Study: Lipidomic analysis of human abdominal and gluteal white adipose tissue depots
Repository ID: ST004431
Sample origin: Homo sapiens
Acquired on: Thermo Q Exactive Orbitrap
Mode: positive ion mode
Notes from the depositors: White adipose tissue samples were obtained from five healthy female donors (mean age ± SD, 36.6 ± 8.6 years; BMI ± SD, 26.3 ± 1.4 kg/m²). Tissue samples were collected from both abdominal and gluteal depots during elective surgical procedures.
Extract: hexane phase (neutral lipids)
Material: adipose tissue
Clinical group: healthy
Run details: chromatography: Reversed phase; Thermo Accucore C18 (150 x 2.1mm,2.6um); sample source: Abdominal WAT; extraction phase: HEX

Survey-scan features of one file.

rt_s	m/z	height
340	436.400	1.6e5
340	504.390	1.6e5
340	405.301	1.0e5
340	370.129	7.3e4
343	259.191	1.6e6
343	783.576	9.4e5
343	301.238	4.7e5
343	430.390	4.5e5
343	373.900	9.8e4
345	816.642	5.0e5
345	992.747	3.3e5
345	451.320	1.5e5
345	257.100	1.1e5
345	280.891	7.8e4
348	478.179	2.3e5
348	778.656	6.9e4
350	829.618	2.6e5
350	824.662	2.5e5
350	392.374	2.2e5
350	484.381	2.0e5
350	298.311	1.7e5
350	852.693	8.7e4
353	461.364	5.0e5
353	386.400	1.2e5
353	336.129	7.5e4
356	772.616	5.0e5
356	427.283	1.2e5
356	504.323	7.6e4
358	372.328	9.4e5
358	728.589	4.7e5
358	686.497	6.8e4
358	730.524	6.3e4
361	476.330	1.5e6
361	459.303	9.2e5
361	338.342	9.1e5
361	948.657	4.3e5
361	817.646	2.6e5
361	331.321	1.7e5
361	371.102	1.2e5
361	519.360	1.1e5
361	322.187	7.5e4
364	504.361	1.4e6
364	481.285	5.1e5
364	684.563	4.5e5
364	497.259	1.6e5
364	490.347	1.3e5
364	538.146	9.4e4
364	586.542	6.6e4
364	427.847	6.5e4
366	702.215	9.8e5
369	269.175	6.3e4
372	457.273	5.3e5
372	640.537	4.0e5
372	368.220	8.3e4
372	454.463	7.9e4
372	778.657	7.0e4
372	362.291	6.6e4
374	476.355	3.8e5
374	437.436	8.2e4
374	571.461	8.0e4
374	750.626	6.6e4
374	918.813	6.3e4
374	458.349	6.3e4
374	580.419	6.2e4
374	301.901	5.5e4
377	464.375	1.3e6
377	596.511	3.4e5
377	376.315	3.1e5
377	354.301	2.3e5
377	751.622	1.8e5
377	881.759	9.2e4
377	262.888	7.2e4
377	557.347	5.9e4
380	565.406	4.8e5
380	801.554	2.7e5
380	822.483	1.9e5
380	739.629	5.8e4
382	363.229	9.1e4
382	552.394	6.9e4
382	472.364	5.9e4
382	287.149	5.8e4
385	552.485	3.4e5
385	324.327	1.5e5
385	656.510	1.2e5
385	399.348	7.3e4
388	423.327	3.6e5
388	551.394	1.1e5
388	546.438	1.0e5
388	327.346	8.6e4
388	795.727	8.5e4
388	518.371	7.5e4
388	321.241	7.2e4
388	281.212	7.1e4
388	532.385	6.7e4
390	450.338	9.5e5
390	472.320	5.7e5
390	266.173	2.1e5
390	683.368	9.2e4
390	322.272	8.4e4
390	528.427	8.0e4
390	907.777	7.2e4
390	879.746	6.8e4
393	508.458	3.9e5
393	597.514	1.4e5
393	407.314	9.9e4
393	464.896	8.4e4
393	293.175	8.3e4
393	891.785	7.3e4
393	391.830	6.7e4
396	422.342	1.7e5
396	277.129	1.1e5
396	386.400	9.6e4
398	447.384	1.2e5
398	431.317	6.7e4
398	443.833	6.3e4
401	312.327	1.6e6
401	294.241	1.2e5
401	385.874	1.0e5
401	509.462	1.0e5
401	558.438	7.5e4
401	474.344	6.5e4
401	556.422	5.4e4
404	327.254	8.4e5
404	490.402	3.0e5
404	565.406	1.4e5
404	659.288	1.3e5
404	365.278	1.1e5
404	465.435	9.9e4
404	504.861	7.8e4
406	400.416	1.2e5
406	561.339	9.2e4
406	520.334	5.7e4
409	478.390	1.0e6
409	338.342	5.9e5
409	471.288	3.4e5
409	257.100	1.1e5
412	259.155	3.6e5
412	426.395	8.3e4
412	602.428	6.3e4
412	304.155	5.7e4
414	509.325	1.1e6
414	552.198	1.0e6
414	502.411	3.6e5
414	328.257	2.0e5
414	314.147	1.2e5
414	508.368	1.1e5
417	464.432	3.3e5
417	326.342	3.0e5
417	371.102	1.3e5
417	251.001	6.3e4
417	325.201	6.2e4
420	971.754	1.4e5
420	422.883	7.5e4
420	315.254	7.4e4
422	776.234	8.9e5
422	445.332	1.8e5
422	467.314	1.6e5
422	964.783	1.2e5
422	966.798	9.4e4
422	294.879	8.7e4
422	341.233	7.3e4
422	778.657	7.3e4
422	499.080	6.9e4
425	710.492	4.7e5
425	687.416	3.7e5
425	340.358	1.8e5
425	969.739	1.4e5
425	612.165	1.2e5
425	317.886	1.1e5
425	847.760	8.3e4
425	746.565	7.3e4
425	269.175	6.0e4
425	287.242	5.6e4
428	420.406	3.3e5
428	568.459	2.9e5
428	403.379	1.1e5
428	579.929	7.8e4
428	411.173	7.7e4
428	696.578	7.0e4
428	429.123	6.7e4
428	476.308	6.6e4
428	371.280	6.3e4
428	712.610	6.0e4
428	272.222	5.8e4
428	611.547	5.7e4
428	558.474	5.4e4
430	532.385	7.2e4
430	514.878	6.5e4
433	429.261	7.7e4
435	510.357	3.3e5
435	289.180	1.6e5
435	514.410	1.1e5
435	910.715	9.6e4
435	478.845	6.9e4
435	518.370	6.3e4
438	660.487	8.0e4
438	363.311	7.9e4
438	686.497	7.8e4
438	906.776	7.1e4
438	901.806	6.7e4
438	753.645	6.3e4
441	915.670	1.3e6
441	537.314	8.1e5
441	582.372	6.7e5
441	366.374	4.4e5
441	859.607	2.6e5
441	469.295	1.7e5
441	931.644	9.4e4
441	557.415	7.8e4
441	520.334	7.7e4
441	259.916	6.8e4
441	644.494	6.7e4
444	359.353	1.8e5
444	376.379	1.7e5
444	424.898	1.4e5
444	414.184	1.2e5
444	536.433	1.2e5
444	492.368	1.1e5
444	726.625	7.7e4
444	454.867	6.8e4
444	624.848	6.5e4
444	475.310	5.8e4
446	414.432	2.9e5
446	362.291	7.8e4
446	496.510	7.2e4
446	698.594	5.9e4
449	469.365	1.6e6
449	448.392	5.2e5
449	915.707	3.7e5
449	557.367	7.6e4
449	825.775	6.3e4
452	429.374	1.3e6
452	427.379	3.1e5
452	431.353	3.1e5
452	444.406	2.1e5
452	472.438	1.8e5
452	556.366	1.1e5
452	582.381	9.7e4
452	279.181	8.2e4
452	374.064	7.4e4
452	554.419	7.3e4
454	561.320	6.6e4
454	514.878	5.7e4
457	307.191	4.7e5
457	649.403	3.9e5
457	425.364	3.6e5
457	447.381	1.8e5
457	492.444	9.2e4
460	506.422	1.4e6
460	915.670	7.5e5
460	929.685	2.2e5
460	470.421	1.5e5
460	281.212	8.2e4
460	375.845	8.0e4
460	262.888	7.6e4
460	332.280	6.2e4
462	644.494	6.0e4
465	499.320	6.8e5
465	616.461	8.1e4
465	767.660	5.7e4
470	352.358	1.1e5
470	847.761	8.4e4
470	463.320	7.6e4
470	496.510	7.3e4
470	396.908	7.2e4
470	545.383	6.4e4
470	325.238	6.0e4
473	540.427	4.7e5
473	433.366	3.0e5
473	456.442	2.2e5
473	513.390	6.8e4
473	474.344	6.7e4
473	371.280	6.5e4
473	369.264	6.0e4
473	712.609	5.7e4
476	388.255	1.2e5
476	602.428	6.0e4
476	754.655	5.3e4
478	530.443	3.5e5
478	325.201	6.2e4
478	730.524	5.4e4
481	694.461	4.9e5
484	355.285	8.1e5
484	850.253	6.9e5
484	546.490	1.7e5
484	911.660	8.4e4
484	270.316	5.4e4
486	558.474	9.0e4
486	686.183	7.3e4
486	532.386	7.2e4
486	322.187	6.9e4
486	536.390	5.8e4
486	499.080	5.2e4
489	429.374	1.7e6
489	626.217	1.4e6
489	467.318	3.1e5
489	516.392	1.2e5
489	371.102	1.1e5
489	445.336	9.5e4
489	750.626	6.9e4
489	479.263	5.9e4
491	497.362	3.1e5
491	520.437	1.4e5
491	528.427	6.2e4
494	475.380	2.4e5
494	481.285	5.3e4
494	417.379	5.0e4
497	569.365	2.6e5
497	269.175	5.9e4
499	764.641	7.9e4
499	611.546	6.4e4
499	409.273	6.4e4
499	349.061	5.9e4
502	576.467	4.1e5
502	514.878	6.2e4
502	644.495	5.5e4
505	569.387	3.4e5
505	564.431	3.1e5
505	396.368	1.0e5
505	592.462	9.7e4
505	585.360	8.7e4
505	261.093	5.5e4
507	933.777	9.7e5
507	978.835	2.2e5
507	446.372	6.7e4
507	881.759	5.7e4
507	475.311	5.2e4
510	251.001	7.3e4
510	753.645	6.4e4
510	314.278	5.2e4
513	395.332	2.5e5
513	948.788	1.3e5
513	750.626	6.6e4
513	257.100	6.2e4
513	825.775	6.0e4
515	494.567	1.8e5
515	258.207	5.4e4
515	287.242	5.1e4
518	272.223	6.2e4
518	371.328	5.7e4
518	557.917	5.6e4
518	698.594	5.3e4
521	698.500	1.0e5
521	904.764	5.7e4
521	325.238	4.7e4
523	730.523	4.9e4
523	392.835	4.9e4
526	409.311	6.2e5
526	270.280	1.2e5
526	317.116	7.8e4
526	271.191	5.9e4
526	598.507	5.2e4
529	422.343	3.0e5
529	511.378	1.0e5
529	369.264	6.4e4
529	342.228	4.9e4
531	402.359	5.9e4
531	522.854	5.6e4
531	504.322	5.5e4
534	438.348	4.2e5
534	635.516	2.1e5
534	792.673	4.9e4
537	443.833	6.0e4
537	439.873	5.9e4
540	417.347	7.5e4
540	483.844	6.4e4
542	924.272	5.4e5
542	424.204	6.1e4
545	607.393	3.5e5
545	652.451	2.8e5
545	624.420	2.3e5
545	449.362	6.6e4
545	513.389	6.4e4
545	866.779	5.7e4
547	668.548	7.0e4
547	881.760	6.5e4
547	460.293	5.3e4
547	481.285	5.1e4
550	586.439	3.2e5
553	385.155	7.0e4
553	295.213	5.6e4
556	640.589	2.5e5
556	544.423	1.0e5
556	479.263	6.3e4
556	475.311	6.0e4
556	490.871	5.7e4
558	565.388	1.6e6
558	647.424	6.6e5
558	738.524	4.7e5
558	710.492	3.4e5
558	558.474	3.3e5
558	383.316	2.3e5
558	573.851	1.1e5
558	272.945	8.1e4
558	586.506	8.0e4
558	503.413	7.6e4
558	645.468	7.1e4
558	322.187	6.5e4
558	261.222	6.4e4
558	252.998	5.1e4
